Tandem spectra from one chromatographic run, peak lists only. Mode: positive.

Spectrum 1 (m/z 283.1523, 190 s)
strong (>30%): 283.1505
medium (5-30%): 141.1300 149.0254 159.1069 187.1073 195.0996 247.2395 261.0361 265.2139 281.1429

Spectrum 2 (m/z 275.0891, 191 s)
strong (>30%): 107.0516 257.1005 275.0890
medium (5-30%): 175.1504 189.1438 207.1102 234.9309 238.1789 260.1543 263.0535

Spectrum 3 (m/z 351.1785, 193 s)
strong (>30%): 351.1734
medium (5-30%): 192.0825 201.0847 209.0522 219.0914 221.0434 223.1081 333.2886 349.1548 349.1984

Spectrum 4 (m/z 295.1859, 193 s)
strong (>30%): 99.0765 133.0888 171.0821 183.1207 195.0960 201.1563 259.1852 260.1479 271.0886 289.0902

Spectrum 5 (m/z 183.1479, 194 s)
strong (>30%): 97.0720 99.0803 105.0330 121.1010 140.0469 140.9471 156.1366 165.0932 171.0246
medium (5-30%): 123.0868

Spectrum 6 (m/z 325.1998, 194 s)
strong (>30%): 325.1969
medium (5-30%): 99.0815 105.0325 163.1476 181.0555 215.1354 230.0772 289.1652 309.2180 323.1457

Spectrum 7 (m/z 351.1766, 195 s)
strong (>30%): 351.1752
medium (5-30%): 125.0948 180.0739 250.0580 251.1805 327.1784 333.2126 349.0458 349.1345 349.1987

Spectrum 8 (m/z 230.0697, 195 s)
strong (>30%): 105.0342 230.0701
medium (5-30%): 106.0343 149.0551 150.0643 160.9902 178.9995 197.0112 212.0994 215.0160

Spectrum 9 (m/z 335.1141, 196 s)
strong (>30%): 105.0334 230.0686 285.0623
medium (5-30%): 160.9887 179.0015 197.0149 207.0529 225.0615 267.0512 268.0496

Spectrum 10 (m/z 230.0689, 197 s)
strong (>30%): 105.0327 150.0650 197.0136 215.0251
medium (5-30%): 121.1012 149.0611 178.9988 193.0850 212.0983 213.1085

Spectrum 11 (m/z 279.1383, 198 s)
strong (>30%): 279.1376
medium (5-30%): 115.0474 153.0790 191.0872 197.0577 199.0723 211.0528 223.0732 225.0804 238.0905

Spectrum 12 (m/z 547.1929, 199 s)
strong (>30%): 337.1045
medium (5-30%): 233.0759 338.1078 339.1119
weak (<5%): 336.9995

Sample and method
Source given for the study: environmental samples
MS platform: maXis
Method: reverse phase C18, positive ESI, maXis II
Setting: temperate forest facility
Treatment: cadaver decomposition
Material: soil swab near human cadaver
Data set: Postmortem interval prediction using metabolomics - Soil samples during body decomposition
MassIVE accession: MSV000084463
